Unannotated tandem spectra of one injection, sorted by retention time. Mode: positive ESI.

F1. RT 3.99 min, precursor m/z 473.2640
<mz_array>199.0673 211.1564 259.2661 293.1792 308.1930 323.1396 329.4016 343.1577 357.2770 385.3209 386.9397 388.0732 397.4038 399.3512 401.9998 413.0586 414.0526 415.1632 417.3007 428.6722 429.2883 430.9310 437.3023 445.1664 454.2673 455.2979 456.3655 464.8214</mz_array>
<intensity_array>15 7 12 7 7 8 8 9 26 7 8 9 8 12 8 47 11 39 100 23 18 10 81 6 16 36 23 9</intensity_array>

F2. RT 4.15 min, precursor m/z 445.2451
<mz_array>271.3015 341.1441 362.9874 369.4126 374.2307 385.1960 386.0289 386.9782 387.9951 399.3902 400.7291 409.3341 413.1926 426.8306 427.4994 429.1129 436.7501</mz_array>
<intensity_array>7 15 5 5 20 22 8 33 5 5 8 22 4 13 26 100 10</intensity_array>

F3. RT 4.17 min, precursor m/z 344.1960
<mz_array>183.1978 285.2170 300.0370 302.2476 326.1714 327.2671</mz_array>
<intensity_array>17 100 6 6 5 37</intensity_array>

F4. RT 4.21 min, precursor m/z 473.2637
<mz_array>327.3441 328.9218 357.1884 361.2194 388.1404 389.1924 393.1221 411.1934 412.4309 413.2851 414.2665 415.1620 417.2012 425.4198 427.9553 429.0342 430.1988 437.2512 447.9281 454.3055 455.2892 456.3814</mz_array>
<intensity_array>4 5 11 15 11 7 4 6 4 13 11 45 100 7 8 4 5 47 5 7 32 21</intensity_array>

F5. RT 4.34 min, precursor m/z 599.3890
<mz_array>159.0255 184.1627 202.1082 216.0504 298.1138 302.1450 385.2262 416.2743 424.2587 459.2288 467.3108 499.2535 500.2608 540.6321 581.2060 582.2079</mz_array>
<intensity_array>7 53 5 73 100 29 29 9 4 9 44 80 5 5 6 5</intensity_array>

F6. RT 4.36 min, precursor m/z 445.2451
<mz_array>239.1785 315.0969 341.0631 360.1802 363.0348 367.3316 385.1921 387.1376 399.2965 401.0296 404.2919 409.3690 414.6838 427.3239 428.5089 429.2243 435.8189 437.1994</mz_array>
<intensity_array>5 7 9 7 9 4 21 21 8 5 4 16 4 56 18 100 7 12</intensity_array>

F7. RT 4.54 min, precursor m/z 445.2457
<mz_array>341.0180 385.1260 387.1602 401.0252 409.2154 417.3320 427.2299 428.9742 436.7124</mz_array>
<intensity_array>5 14 20 4 23 5 50 100 16</intensity_array>

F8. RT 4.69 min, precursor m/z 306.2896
<mz_array>124.9922 129.0674 136.1012 149.1234 160.1206 164.1802 178.0481 181.0915 207.2557 220.9104 246.0190 247.2263 249.1344 260.3123 262.1512 264.9268 274.1017 278.1248 280.1777 288.2338 289.2543</mz_array>
<intensity_array>59 16 12 13 10 20 16 11 93 17 32 29 36 19 8 22 25 85 12 100 41</intensity_array>

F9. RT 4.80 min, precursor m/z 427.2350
<mz_array>111.0934 128.9657 141.0262 185.0632 240.9196 245.0261 250.3036 251.3130 269.2349 271.2032 287.1478 315.2407 320.8569 339.0363 343.0268 344.9620 367.0745 368.1820 369.1619 369.9580 371.1042 381.0948 386.0782 387.1152 404.2166 409.2682 410.1755</mz_array>
<intensity_array>5 36 8 10 6 9 6 4 100 4 28 6 6 8 11 11 14 12 34 9 5 5 12 7 9 45 18</intensity_array>

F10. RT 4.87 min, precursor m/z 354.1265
<mz_array>127.1218 155.0966 167.2012 179.1634 183.1770 210.0716 211.2156 252.1354 276.0515 279.3307 295.2926 296.1504 298.1460 319.3209 322.2847 323.2222 336.4089 337.3475 338.3034</mz_array>
<intensity_array>28 10 6 6 14 87 5 9 18 6 43 28 8 24 42 11 100 63 6</intensity_array>

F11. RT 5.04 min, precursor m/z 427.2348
<mz_array>95.0943 111.0291 129.1307 131.0756 213.2569 249.2726 253.2227 269.2721 287.2816 289.3629 299.3481 311.3344 315.1350 334.2584 341.0677 343.1420 345.0634 351.4152 353.4262 367.1263 368.0613 369.2859 385.0488 391.3232 392.3208 409.3541 410.3109 427.2391</mz_array>
<intensity_array>6 7 30 5 6 5 6 100 23 6 6 6 9 11 6 25 13 9 5 23 7 48 5 23 6 53 7 10</intensity_array>

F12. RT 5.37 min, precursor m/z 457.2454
<mz_array>117.1438 177.2299 232.9475 301.0573 307.3540 309.1317 316.2512 329.3307 338.3934 358.3532 367.2283 371.3275 372.3613 373.2447 375.0580 386.8338 397.1672 399.3802 400.1836 401.3630 413.2758 416.1307 417.0785 421.2906 422.0793 433.9599 439.2309 440.0762</mz_array>
<intensity_array>13 9 9 5 5 17 13 7 8 5 10 11 53 8 20 14 35 47 5 14 23 7 7 18 7 11 100 12</intensity_array>

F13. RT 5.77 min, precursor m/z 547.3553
<mz_array>305.1376 323.2539 430.3983 432.1654 452.0620 475.2742 476.3652 487.1000 488.9664 503.4458 511.2474 529.1345 530.2710 537.4247 538.4586 539.3595</mz_array>
<intensity_array>5 5 4 6 5 11 4 13 17 5 8 28 100 5 39 11</intensity_array>

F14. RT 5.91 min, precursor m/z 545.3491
<mz_array>184.0525 185.0787 186.0861 249.0781 258.9825 345.2743 357.1622 361.0935 369.0531 371.1078 378.9249 418.4422 459.3270 485.1249 486.7795 487.4458 501.1284 502.5361 503.2319 508.3189 509.3742 525.2661 526.2205 527.2800 528.3188 543.4030</mz_array>
<intensity_array>30 16 17 5 5 8 8 8 6 8 8 5 5 22 36 13 15 13 4 5 6 10 67 100 16 7</intensity_array>

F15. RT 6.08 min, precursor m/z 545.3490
<mz_array>184.0661 185.1535 265.1664 294.8785 307.0567 345.1926 370.2503 374.2599 409.1009 429.1745 453.1242 460.4274 463.1400 483.1706 484.2313 485.1036 487.1320 491.4144 500.0756 501.2088 503.0870 504.3894 509.4137 518.6548 526.3422 527.3511 528.3885 545.3445</mz_array>
<intensity_array>15 31 13 16 14 23 26 12 11 22 15 17 17 23 28 23 93 19 24 24 19 15 21 75 55 100 44 28</intensity_array>

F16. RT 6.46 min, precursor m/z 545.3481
<mz_array>184.0320 185.0240 526.3752 527.3513</mz_array>
<intensity_array>100 23 7 97</intensity_array>

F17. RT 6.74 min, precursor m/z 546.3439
<mz_array>184.0828 185.0679 527.3891 528.3676</mz_array>
<intensity_array>36 11 100 61</intensity_array>

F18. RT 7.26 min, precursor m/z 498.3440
<mz_array>184.0486 185.0219 186.0250 478.3547 479.3413 480.3195</mz_array>
<intensity_array>100 42 24 4 60 85</intensity_array>

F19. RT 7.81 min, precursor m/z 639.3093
<mz_array>393.0867 394.0898 395.0919 526.1838 527.1866 582.2468 583.2494 639.3118</mz_array>
<intensity_array>4 8 7 15 28 25 100 16</intensity_array>

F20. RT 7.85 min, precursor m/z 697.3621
<mz_array>130.1468 194.1556 301.9857 334.8516 396.4700 397.6830 468.1078 469.0937 508.0395 526.1608 531.1786 581.2385 659.2871 660.2922 662.9402</mz_array>
<intensity_array>5 5 6 5 5 6 6 14 6 12 5 10 100 11 6</intensity_array>

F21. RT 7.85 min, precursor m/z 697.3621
<mz_array>349.6890 573.6058 637.3691 638.3884 659.3422 660.4725 678.5478 680.6129 688.4273</mz_array>
<intensity_array>4 7 48 28 100 25 5 4 11</intensity_array>

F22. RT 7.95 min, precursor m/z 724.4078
<mz_array>227.9976 291.3304 340.2570 478.4333 517.5173 557.5637 574.5436 577.5587 621.3157 637.3290 638.2739 647.8859 648.5657 652.1823 656.1741 659.0688 660.3663 664.4662 665.4838 666.7616 674.4610 675.5573 690.6429 697.1710 703.4791 705.6944 706.6500 707.6068</mz_array>
<intensity_array>5 7 5 7 10 4 9 6 24 100 8 7 9 8 5 12 9 4 9 8 5 6 10 12 7 17 29 31</intensity_array>

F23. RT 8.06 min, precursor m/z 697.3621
<mz_array>227.1311 309.2780 325.2836 345.1229 357.0994 371.2049 397.2871 558.1193 570.0369 576.3879 585.3876 599.4585 605.5562 610.3406 612.4512 615.2271 616.3131 636.6459 637.3724 638.3675 639.3252 640.2669 641.4996 655.8807 661.2275 666.9134 679.4054 680.3150</mz_array>
<intensity_array>9 8 30 10 10 16 8 14 13 15 9 14 16 12 10 11 11 8 100 21 98 16 10 11 25 22 42 20</intensity_array>

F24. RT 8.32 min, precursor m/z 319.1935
<mz_array>133.1573 151.1579 155.1486 169.1163 179.0803 187.1180 191.0180 204.0468 207.1628 209.0369 249.2395 257.2979 259.2339 260.0887 260.8489 262.0924 265.2423 273.2005 301.2560 302.1661</mz_array>
<intensity_array>15 32 8 14 7 9 5 4 15 5 5 7 11 8 6 6 5 21 100 31</intensity_array>

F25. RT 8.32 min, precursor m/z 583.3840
<mz_array>104.1064 128.9533 219.1743 303.2169 325.2098</mz_array>
<intensity_array>5 5 100 10 7</intensity_array>

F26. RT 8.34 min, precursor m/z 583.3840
<mz_array>219.0913 303.2299 499.2602 501.1715 509.4272 523.2953 525.1480 527.2285 541.2584 543.0181 565.3856</mz_array>
<intensity_array>100 8 6 6 6 7 9 8 4 7 18</intensity_array>

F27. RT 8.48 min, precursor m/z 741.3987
<mz_array>128.9532 184.0733 219.1743 309.2792 310.2830 369.1830 465.4101 522.3336 542.5215 571.2186 599.2540 627.2841 656.4254 667.3663 683.3454 693.9567 718.8594</mz_array>
<intensity_array>11 12 9 18 11 29 4 6 4 9 7 61 12 8 100 5 4</intensity_array>

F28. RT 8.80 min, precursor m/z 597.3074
<mz_array>301.2873 317.2934 318.2934 319.2326 404.4605 436.4615 537.3561 538.5939 539.4666 544.4684 560.5973 561.5296 578.4875 579.5200 580.5368</mz_array>
<intensity_array>5 4 5 8 13 4 5 9 6 12 4 12 23 100 4</intensity_array>

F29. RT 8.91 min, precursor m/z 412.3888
<mz_array>102.0033 128.9536 162.0477 301.1412 361.0521</mz_array>
<intensity_array>12 31 14 100 15</intensity_array>

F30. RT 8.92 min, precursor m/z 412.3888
<mz_array>105.0800 134.1669 156.9592 171.0736 263.2614 269.2776 271.3109 272.2776 276.8818 301.2087 317.0597 323.3777 327.1782 330.2316 339.3246 343.3186 349.3060 352.3213 353.2153 354.1930 355.1396 359.1999 370.1933 371.1092 371.8988 377.4562 394.3658 395.3192</mz_array>
<intensity_array>14 6 9 5 12 8 11 5 6 46 6 13 20 6 7 14 5 39 62 23 22 7 9 10 9 19 73 100</intensity_array>

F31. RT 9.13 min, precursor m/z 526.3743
<mz_array>184.0430 185.0598 186.0767 506.5586 507.3992 508.3768</mz_array>
<intensity_array>38 13 6 5 88 100</intensity_array>

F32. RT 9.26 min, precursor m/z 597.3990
<mz_array>219.1133 319.2314 404.1431 497.4359 539.2159 561.4993 579.3948 580.3167</mz_array>
<intensity_array>100 4 8 7 10 8 80 27</intensity_array>

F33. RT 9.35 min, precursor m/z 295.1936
<mz_array>139.1677 181.1225 193.2255 195.1779 221.1533 221.9439 225.1918 235.0179 239.2398 249.2572 250.8835 253.1476 277.2228 278.1292</mz_array>
<intensity_array>5 6 6 14 88 15 7 9 34 13 7 5 100 14</intensity_array>

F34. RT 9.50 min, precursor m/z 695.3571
<mz_array>199.1354 276.1934 363.3715 365.3150 413.2443 439.2510 443.3323 453.2408 457.3324 471.1313 511.6840 519.4185 597.6203 607.4660 609.6918 610.3724 613.3292 621.3578 623.6801 635.5141 637.3965 651.4338 659.5057 668.2569 669.7891 673.0256 677.3987 678.7837</mz_array>
<intensity_array>6 7 17 24 21 6 6 6 15 6 5 12 8 5 12 15 15 49 7 28 100 9 64 7 8 9 43 8</intensity_array>

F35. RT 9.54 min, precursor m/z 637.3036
<mz_array>307.0968 315.0976 336.9736 355.2590 356.1859 363.1252 393.0405 412.9991 449.1062 469.0705 525.1647 581.2286 618.5376 619.4758 628.9462</mz_array>
<intensity_array>4 4 33 6 4 7 100 15 7 26 36 91 7 7 7</intensity_array>

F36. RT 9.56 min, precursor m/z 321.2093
<mz_array>81.0928 152.9086 160.1798 167.1559 179.1607 199.1806 206.9969 209.1235 223.0881 237.2581 247.2361 250.2604 251.2722 254.2680 257.1978 261.0918 263.2024 277.1643 285.2881 293.1561 302.6812 303.3318 304.1725</mz_array>
<intensity_array>7 6 8 16 5 12 10 10 4 7 7 6 30 7 4 23 22 11 13 15 21 100 18</intensity_array>

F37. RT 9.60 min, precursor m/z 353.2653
<mz_array>137.1625 139.0132 191.1774 193.1760 244.1090 253.1946 265.2352 267.3361 275.2812 279.2883 293.3013 295.3106 299.0744 308.2858 309.1183 311.2071 316.7079 317.3952 335.3285 336.3600</mz_array>
<intensity_array>8 6 10 6 4 11 5 6 5 7 14 24 6 5 5 10 5 11 100 6</intensity_array>

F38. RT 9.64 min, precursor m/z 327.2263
<mz_array>89.1183 133.0747 141.1169 163.2016 165.0602 174.9829 185.2072 205.1986 215.1009 221.2565 239.0400 249.2498 250.9363 253.2739 255.1740 265.0471 267.1371 268.2256 268.9300 271.2210 291.3236 309.2090 310.1717</mz_array>
<intensity_array>12 71 6 10 8 8 5 9 7 18 13 6 74 19 7 7 27 7 5 7 6 100 27</intensity_array>

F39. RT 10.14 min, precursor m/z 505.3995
<mz_array>265.2351 277.2486 363.2326 371.0965 385.0823 393.3520 403.3819 421.4060 444.0891 445.3680 447.1506 451.4072 469.4218 486.4273 487.4026 488.4423 493.4801 496.8223 497.4648</mz_array>
<intensity_array>6 4 5 5 5 6 8 6 12 7 12 5 67 7 100 7 5 70 30</intensity_array>

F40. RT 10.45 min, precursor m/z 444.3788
<mz_array>156.0895 162.1463 173.1107 175.0552 235.2694 246.1242 286.8387 290.3274 301.2379 303.1548 315.3306 329.3095 342.8149 359.1982 363.0201 382.3524 384.0829 385.0851 386.2770 387.0526 388.3448 398.4560 403.1699 417.9880 426.3677 427.2816 428.1801 429.1098</mz_array>
<intensity_array>13 10 6 11 6 6 6 8 16 8 17 6 9 30 17 9 27 28 38 31 8 6 11 8 79 100 7 52</intensity_array>

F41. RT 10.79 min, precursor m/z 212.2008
<mz_array>113.1412 123.1323 126.0480 127.0630 140.1743 141.1787 153.1749 170.0711 179.1678 194.1887</mz_array>
<intensity_array>5 15 20 22 37 24 100 24 8 28</intensity_array>

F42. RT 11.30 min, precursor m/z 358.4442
<mz_array>92.0671 358.4445</mz_array>
<intensity_array>1 100</intensity_array>

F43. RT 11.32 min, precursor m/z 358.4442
<mz_array>128.8563 159.1871 164.0508 188.2189 226.0812 227.1161 256.0430 297.1232 299.1897 300.3326 301.2729 314.0821 317.2263 321.8755 326.3938 330.2927 340.3340 341.4172 342.2831 358.4420</mz_array>
<intensity_array>8 11 15 6 8 5 5 6 32 31 17 7 47 7 15 8 100 89 7 95</intensity_array>

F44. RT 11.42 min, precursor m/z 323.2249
<mz_array>147.1537 155.1489 169.1794 175.2104 183.2124 193.2292 211.1704 219.2777 227.1363 235.9500 249.1642 253.2027 263.2829 265.1734 266.0685 282.2455 287.2825 302.9587 305.3582 306.1666</mz_array>
<intensity_array>6 13 16 6 14 4 14 4 12 7 6 10 34 18 21 7 20 8 100 6</intensity_array>

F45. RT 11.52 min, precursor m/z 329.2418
<mz_array>83.0992 89.1022 129.0993 135.1141 145.0935 147.0026 163.1810 170.9226 175.1673 181.1978 183.1184 190.0840 227.1968 247.1731 251.1235 253.0530 259.2605 286.2870 287.1443 288.1265 289.1211 293.2632 301.2451 311.2694 312.2719 320.2326</mz_array>
<intensity_array>12 11 5 8 7 12 5 11 17 17 5 11 7 17 26 100 8 11 13 7 14 11 25 77 37 21</intensity_array>

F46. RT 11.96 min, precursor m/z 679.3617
<mz_array>184.0227 265.1233 291.2791 332.8784 523.2031 535.3002 548.6822 594.3637 595.1524 597.0345 597.9703 603.4964 619.3968 620.2766 621.3071 622.4858 623.5105 627.8690 635.2998 637.1671 638.2884 643.4783 661.5197 662.5271 663.3447</mz_array>
<intensity_array>5 7 7 5 6 9 5 11 17 13 6 5 15 16 100 8 7 5 8 4 4 5 48 70 7</intensity_array>

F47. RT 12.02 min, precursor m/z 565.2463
<mz_array>215.0807 241.1505 271.1656 279.0643 335.1261 453.0924 509.1458</mz_array>
<intensity_array>5 4 12 8 20 8 100</intensity_array>

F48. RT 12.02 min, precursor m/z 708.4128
<mz_array>92.0468 182.8412 298.9705 335.1752 433.1523 453.1212 509.1844 565.2536 621.3097 623.3989</mz_array>
<intensity_array>7 7 5 7 7 11 32 13 100 8</intensity_array>

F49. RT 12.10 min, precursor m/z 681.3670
<mz_array>262.2432 263.0631 355.8134 364.1527 385.1310 397.3319 399.7866 500.5635 546.7761 561.4782 565.7173 572.1840 587.3898 594.2051 596.4840 598.7999 599.4656 621.4011 622.4363 623.3267 629.0713 637.1472 639.2915 645.2529 651.0142 663.2953 664.4426 673.0254</mz_array>
<intensity_array>27 13 20 13 12 17 14 28 29 20 15 11 15 13 14 30 12 76 100 52 14 17 17 17 14 79 18 62</intensity_array>

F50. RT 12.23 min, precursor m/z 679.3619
<mz_array>157.1011 345.2549 380.9964 521.4750 536.3674 539.3127 572.6799 594.5270 597.3254 600.7358 611.2906 619.4521 621.5970 625.2002 635.2181 640.0485 656.9892 661.4794 662.4902</mz_array>
<intensity_array>4 7 8 5 4 5 5 10 15 5 7 16 13 4 7 4 5 24 100</intensity_array>

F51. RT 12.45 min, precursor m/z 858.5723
<mz_array>219.2208 485.2994 507.1582 624.3676 640.5082 671.8808 674.1622 704.6005 720.4919 773.2500 774.2861 776.4060 783.6450 790.4386 798.5712 799.4664 800.2775 800.9228 814.1416 816.3291 819.4096 822.3696 823.6174 826.6365 836.7731 840.6538 841.6537 849.6472</mz_array>
<intensity_array>27 61 27 23 56 28 32 41 39 100 66 40 42 45 67 33 95 25 25 35 32 33 47 22 28 69 58 73</intensity_array>

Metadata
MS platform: LTQ Velos ETD
Run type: pooled QC
Method: LC-MS/MS lipidomics positive mode
Dataset: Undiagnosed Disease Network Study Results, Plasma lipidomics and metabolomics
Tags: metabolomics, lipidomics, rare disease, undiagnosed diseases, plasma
